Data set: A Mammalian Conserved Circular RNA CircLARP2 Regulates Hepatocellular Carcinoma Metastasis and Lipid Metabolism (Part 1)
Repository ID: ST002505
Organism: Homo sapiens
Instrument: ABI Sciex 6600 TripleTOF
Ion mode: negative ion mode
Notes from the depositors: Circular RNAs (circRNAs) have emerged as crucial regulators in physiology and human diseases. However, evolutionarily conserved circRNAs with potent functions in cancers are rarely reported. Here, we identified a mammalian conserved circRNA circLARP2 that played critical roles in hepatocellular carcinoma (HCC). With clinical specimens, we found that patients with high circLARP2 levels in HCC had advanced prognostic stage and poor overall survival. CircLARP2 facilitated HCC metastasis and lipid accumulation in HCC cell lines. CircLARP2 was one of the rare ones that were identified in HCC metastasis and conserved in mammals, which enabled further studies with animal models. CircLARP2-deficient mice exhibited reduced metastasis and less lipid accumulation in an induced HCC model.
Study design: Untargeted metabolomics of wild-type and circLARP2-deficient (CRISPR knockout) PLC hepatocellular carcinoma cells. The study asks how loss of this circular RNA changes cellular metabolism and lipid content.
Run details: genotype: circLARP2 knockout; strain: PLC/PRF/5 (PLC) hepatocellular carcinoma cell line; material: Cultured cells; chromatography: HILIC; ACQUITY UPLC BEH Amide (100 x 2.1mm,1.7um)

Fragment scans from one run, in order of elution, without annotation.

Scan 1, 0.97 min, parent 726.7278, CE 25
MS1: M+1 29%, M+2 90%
abundant [above 33% of base peak]:
102.9561; 112.9853; 238.9315; 254.9079

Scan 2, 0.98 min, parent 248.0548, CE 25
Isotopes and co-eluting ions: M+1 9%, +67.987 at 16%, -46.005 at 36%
abundant [above 33% of base peak]:
180.0665
less abundant [8-33%]:
202.0038; 202.0486
low abundance [below 8%]:
112.9852; 118.0503; 146.9611; 163.0403; 164.0720; 216.1884; 248.0538

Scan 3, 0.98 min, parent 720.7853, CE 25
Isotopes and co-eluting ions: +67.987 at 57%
abundant [above 33% of base peak]:
112.9849; 180.9729; 248.9612
less abundant [8-33%]:
275.1134

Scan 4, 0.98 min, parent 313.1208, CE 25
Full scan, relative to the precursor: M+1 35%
abundant [above 33% of base peak]:
92.9271; 102.9562; 313.1207
less abundant [8-33%]:
81.0238; 293.3094

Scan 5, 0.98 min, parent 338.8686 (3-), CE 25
abundant [above 33% of base peak]:
102.9561
less abundant [8-33%]:
112.9848; 118.0503; 170.9443; 214.8929
low abundance [below 8%]:
83.5106; 114.6025; 237.5927; 242.1661; 245.3596; 271.0707; 294.7578; 536.7024; 617.0902; 963.5132; 980.6656

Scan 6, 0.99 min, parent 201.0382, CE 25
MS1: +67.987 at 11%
abundant [above 33% of base peak]:
89.0236
less abundant [8-33%]:
201.0377
low abundance [below 8%]:
112.9395; 118.0502; 139.1127

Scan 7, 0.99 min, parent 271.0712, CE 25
abundant [above 33% of base peak]:
102.9563; 118.0504; 203.0829
less abundant [8-33%]:
89.0235; 112.9854; 126.9046; 156.9991; 186.9303; 225.0655
low abundance [below 8%]:
86.1072; 130.0619

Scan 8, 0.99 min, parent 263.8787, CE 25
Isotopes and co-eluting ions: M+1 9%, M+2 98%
abundant [above 33% of base peak]:
165.9788; 263.8783
less abundant [8-33%]:
180.0665
low abundance [below 8%]:
196.0225; 215.9566; 218.0219

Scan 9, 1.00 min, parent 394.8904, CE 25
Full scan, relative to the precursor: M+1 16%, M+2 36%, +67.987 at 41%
abundant [above 33% of base peak]:
165.9788; 174.9559; 394.8889
less abundant [8-33%]:
242.9460
low abundance [below 8%]:
104.0169; 107.9374; 251.0824

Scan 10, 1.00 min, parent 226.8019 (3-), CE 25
abundant [above 33% of base peak]:
226.8017
less abundant [8-33%]:
158.9783; 181.0711
low abundance [below 8%]:
75.9705; 94.2181; 97.1457; 115.9206; 126.9041; 130.0861; 130.9826; 152.6916; 216.8508; 254.9959; 275.1577

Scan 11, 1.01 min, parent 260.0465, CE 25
abundant [above 33% of base peak]:
202.0484; 232.0514; 260.0459
less abundant [8-33%]:
89.0238; 118.0502; 130.0873; 148.0438; 230.0352

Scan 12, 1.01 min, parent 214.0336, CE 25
abundant [above 33% of base peak]:
140.0114; 146.0456; 168.0278
less abundant [8-33%]:
78.9584; 88.0395; 128.0348; 130.0613; 130.0865; 152.9952; 154.0618; 168.0663
low abundance [below 8%]:
130.0507; 178.9758; 196.9800

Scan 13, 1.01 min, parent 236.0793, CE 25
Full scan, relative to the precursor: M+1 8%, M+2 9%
abundant [above 33% of base peak]:
79.9387; 236.0790
less abundant [8-33%]:
132.0483; 168.0276; 188.1112
low abundance [below 8%]:
87.9244; 93.1234; 94.9242; 103.9193; 123.9459; 146.9379; 174.0201; 190.9289; 204.1067; 208.0045; 214.2546; 232.1002

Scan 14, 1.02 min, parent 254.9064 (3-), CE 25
abundant [above 33% of base peak]:
102.9561
less abundant [8-33%]:
112.9847; 186.9299
low abundance [below 8%]:
106.3145; 146.7840; 156.1978; 175.5864; 186.9420; 215.1770; 308.8374; 408.5885; 495.6468

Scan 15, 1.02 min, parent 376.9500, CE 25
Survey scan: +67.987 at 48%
abundant [above 33% of base peak]:
104.9533; 112.9855; 157.0117
less abundant [8-33%]:
89.0236; 164.9286; 215.7845; 332.1103

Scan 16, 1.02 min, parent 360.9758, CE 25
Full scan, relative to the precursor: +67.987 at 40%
abundant [above 33% of base peak]:
157.0113
less abundant [8-33%]:
82.1095; 89.0235; 112.9851; 208.9555

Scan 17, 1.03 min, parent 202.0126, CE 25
abundant [above 33% of base peak]:
118.0503
less abundant [8-33%]:
89.0237; 106.0414; 107.0494
low abundance [below 8%]:
90.0271; 114.9374; 130.8922; 174.0256; 185.8147

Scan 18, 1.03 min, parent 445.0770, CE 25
abundant [above 33% of base peak]:
112.9848; 157.0116; 215.2289; 445.0767
less abundant [8-33%]:
104.9532; 123.9845; 130.9484; 271.0809; 287.0743

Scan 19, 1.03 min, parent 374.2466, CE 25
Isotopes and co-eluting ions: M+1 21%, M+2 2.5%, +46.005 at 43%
abundant [above 33% of base peak]:
374.2463
low abundance [below 8%]:
102.9560

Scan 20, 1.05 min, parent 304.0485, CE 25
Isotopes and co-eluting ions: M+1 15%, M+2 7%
abundant [above 33% of base peak]:
108.9417; 268.0274; 304.0472
less abundant [8-33%]:
79.9387; 148.0224; 168.0276; 236.0168; 252.0498
low abundance [below 8%]:
94.9246; 137.0065; 164.0173; 174.9554; 210.0928; 238.0694; 256.0799

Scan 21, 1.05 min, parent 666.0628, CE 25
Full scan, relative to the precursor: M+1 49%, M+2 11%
abundant [above 33% of base peak]:
666.0630
low abundance [below 8%]:
102.9558; 116.0484; 151.0641; 204.9364; 279.1462; 501.2923

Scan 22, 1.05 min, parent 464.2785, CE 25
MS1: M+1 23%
abundant [above 33% of base peak]:
89.0236
less abundant [8-33%]:
92.9272; 102.9558; 132.9528; 174.9563; 176.0099; 215.9684; 240.1841; 260.0468

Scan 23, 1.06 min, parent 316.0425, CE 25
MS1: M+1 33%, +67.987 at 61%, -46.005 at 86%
abundant [above 33% of base peak]:
180.0665; 202.0033; 202.0488; 248.0101; 248.0524
less abundant [8-33%]:
91.9954; 94.8564; 112.9848; 146.9602; 155.1299; 203.9817; 217.1083

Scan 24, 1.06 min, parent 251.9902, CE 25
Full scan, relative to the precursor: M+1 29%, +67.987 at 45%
abundant [above 33% of base peak]:
168.0272
less abundant [8-33%]:
184.0018
low abundance [below 8%]:
79.0579; 217.2012

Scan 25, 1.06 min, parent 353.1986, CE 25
abundant [above 33% of base peak]:
200.9546; 205.1081
less abundant [8-33%]:
161.9306; 170.0509; 217.8767; 220.1755; 247.9464

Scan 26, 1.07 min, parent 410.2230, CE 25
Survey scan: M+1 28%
abundant [above 33% of base peak]:
125.8374; 174.9559; 182.0825; 214.8590; 380.4273
less abundant [8-33%]:
254.3158; 267.0465

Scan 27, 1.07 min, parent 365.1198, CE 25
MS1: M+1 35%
abundant [above 33% of base peak]:
92.9274; 102.9563; 112.9850; 271.0794; 297.1538; 365.1204

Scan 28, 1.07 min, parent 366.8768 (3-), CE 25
abundant [above 33% of base peak]:
94.9244; 146.9822; 216.2689; 270.4741; 270.5052; 279.0074; 283.4414
less abundant [8-33%]:
79.4523; 81.6466; 87.0989; 230.8987; 322.9939; 741.3430

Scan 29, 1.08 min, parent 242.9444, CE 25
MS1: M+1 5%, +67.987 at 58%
abundant [above 33% of base peak]:
174.9559
less abundant [8-33%]:
146.9608
low abundance [below 8%]:
78.9583

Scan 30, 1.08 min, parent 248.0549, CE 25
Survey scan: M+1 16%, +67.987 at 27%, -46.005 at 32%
abundant [above 33% of base peak]:
180.0666; 202.0035
less abundant [8-33%]:
146.9607; 202.0484; 248.0553
low abundance [below 8%]:
112.9850; 118.0502; 130.0698; 203.9833; 216.1821

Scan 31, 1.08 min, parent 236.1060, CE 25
abundant [above 33% of base peak]:
79.9387; 132.0483; 236.1062
less abundant [8-33%]:
168.0277; 188.1115
low abundance [below 8%]:
87.9244; 103.9193; 146.9384; 180.0160; 192.1160; 204.1066; 218.0955

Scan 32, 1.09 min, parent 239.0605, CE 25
abundant [above 33% of base peak]:
102.9561; 195.1391; 223.0287
less abundant [8-33%]:
154.0629
low abundance [below 8%]:
81.9344; 91.0211; 93.0339; 101.0602; 112.9848; 126.9042; 145.0289; 167.1436; 170.8822; 181.0708; 182.0581; 215.8296; 221.0616

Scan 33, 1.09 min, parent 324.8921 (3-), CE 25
abundant [above 33% of base peak]:
102.9563; 104.9531; 112.9849; 265.1482
less abundant [8-33%]:
118.0505; 156.3604; 174.9564; 215.2728; 215.8444; 239.6345; 267.1469; 271.5827; 293.2370; 293.7345

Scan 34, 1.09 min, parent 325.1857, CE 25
abundant [above 33% of base peak]:
104.9530; 265.1501; 325.1844
less abundant [8-33%]:
89.0242; 102.9566; 112.9855; 216.0488

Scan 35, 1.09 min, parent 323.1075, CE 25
abundant [above 33% of base peak]:
102.9560; 265.1492
less abundant [8-33%]:
112.9849; 323.1057
low abundance [below 8%]:
170.9441; 174.9556; 186.9298; 216.0983; 254.9208; 289.0142; 305.2145

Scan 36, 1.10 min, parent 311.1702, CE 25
abundant [above 33% of base peak]:
174.9559
less abundant [8-33%]:
311.1692
low abundance [below 8%]:
146.9607; 158.9779; 214.1891; 223.0408; 242.9443; 267.0312

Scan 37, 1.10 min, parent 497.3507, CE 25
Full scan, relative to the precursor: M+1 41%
abundant [above 33% of base peak]:
103.9084; 127.1301; 157.0121; 184.8419; 236.1058; 293.1773

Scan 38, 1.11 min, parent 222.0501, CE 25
abundant [above 33% of base peak]:
154.0618
low abundance [below 8%]:
154.8979; 157.8239; 164.0380; 164.0723; 194.0428

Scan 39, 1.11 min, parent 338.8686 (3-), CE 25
abundant [above 33% of base peak]:
102.9560
less abundant [8-33%]:
98.7204; 112.9852; 186.9289; 217.8844; 236.1054; 254.9234; 265.1506; 271.0715; 293.1750; 586.8677; 639.5930; 853.0786

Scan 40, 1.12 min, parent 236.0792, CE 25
abundant [above 33% of base peak]:
79.9387; 168.0276; 236.0792
less abundant [8-33%]:
132.0483; 188.1114; 192.1154
low abundance [below 8%]:
87.9246; 94.9240; 98.0379; 103.9194; 123.9461; 125.8339; 146.9385; 178.8987; 204.1065; 216.1805; 216.1994; 218.0946

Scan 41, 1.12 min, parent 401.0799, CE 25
abundant [above 33% of base peak]:
112.9849
less abundant [8-33%]:
164.9273; 180.9727; 265.1490; 313.0998; 331.1096; 357.0878
low abundance [below 8%]:
174.9558; 240.7840; 287.0348

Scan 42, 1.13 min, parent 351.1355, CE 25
abundant [above 33% of base peak]:
112.9851; 146.9827; 195.1392; 221.1556; 236.1062; 293.1765; 307.0241; 333.0031; 351.1338
less abundant [8-33%]:
94.8674; 162.8409; 214.9481; 218.0828; 239.1291; 263.0337; 267.0313

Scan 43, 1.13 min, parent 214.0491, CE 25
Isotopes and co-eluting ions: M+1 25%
abundant [above 33% of base peak]:
140.0113; 146.0455; 154.0618; 214.0485
less abundant [8-33%]:
152.9957; 168.0276
low abundance [below 8%]:
78.9583; 88.0397; 102.9550; 128.0344; 146.9605

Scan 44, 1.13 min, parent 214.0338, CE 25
abundant [above 33% of base peak]:
140.0114; 146.0456; 154.0618; 168.0277
less abundant [8-33%]:
78.9581; 88.0394; 152.9954; 186.0264
low abundance [below 8%]:
98.0462; 128.0349

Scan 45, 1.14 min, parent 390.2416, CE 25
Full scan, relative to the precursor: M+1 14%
abundant [above 33% of base peak]:
390.2415
less abundant [8-33%]:
102.9561; 186.0383
low abundance [below 8%]:
112.9848; 118.0498; 174.9557; 186.1962; 260.0461; 284.2592; 340.3534

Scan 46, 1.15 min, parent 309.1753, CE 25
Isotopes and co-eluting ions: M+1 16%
abundant [above 33% of base peak]:
309.1751
less abundant [8-33%]:
104.9531
low abundance [below 8%]:
89.0235; 99.0080; 112.9853; 118.0501; 128.0348; 157.0117; 159.0020; 173.1040; 174.9559; 178.9483; 179.1073; 191.2364; 194.9378; 214.8666; 214.8875; 219.1749; 262.9262; 264.0194; 284.6861

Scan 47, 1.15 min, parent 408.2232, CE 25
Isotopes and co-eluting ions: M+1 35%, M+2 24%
abundant [above 33% of base peak]:
408.2223
less abundant [8-33%]:
203.9834
low abundance [below 8%]:
147.0138; 174.9550; 332.2158; 365.8306

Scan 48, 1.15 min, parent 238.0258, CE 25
abundant [above 33% of base peak]:
136.9319; 180.0668; 210.0197
less abundant [8-33%]:
81.9346; 96.9602; 132.0481; 154.0619; 191.9742; 192.0096; 193.9540; 205.1884
low abundance [below 8%]:
85.9318

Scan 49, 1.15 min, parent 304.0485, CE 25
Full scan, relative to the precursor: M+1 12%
abundant [above 33% of base peak]:
108.9415; 168.0277; 236.0169; 268.0266; 304.0456
less abundant [8-33%]:
79.9388; 174.9569; 243.0140; 252.0494

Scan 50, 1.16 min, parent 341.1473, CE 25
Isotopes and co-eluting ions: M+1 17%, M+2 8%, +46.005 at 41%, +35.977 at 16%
abundant [above 33% of base peak]:
239.0418; 281.0891; 341.1472
less abundant [8-33%]:
196.9941; 257.0522; 299.0995
low abundance [below 8%]:
104.9531; 216.0413; 301.9078

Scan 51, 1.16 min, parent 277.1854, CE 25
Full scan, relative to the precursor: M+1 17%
abundant [above 33% of base peak]:
277.1852
less abundant [8-33%]:
208.9545
low abundance [below 8%]:
79.9564; 92.0310
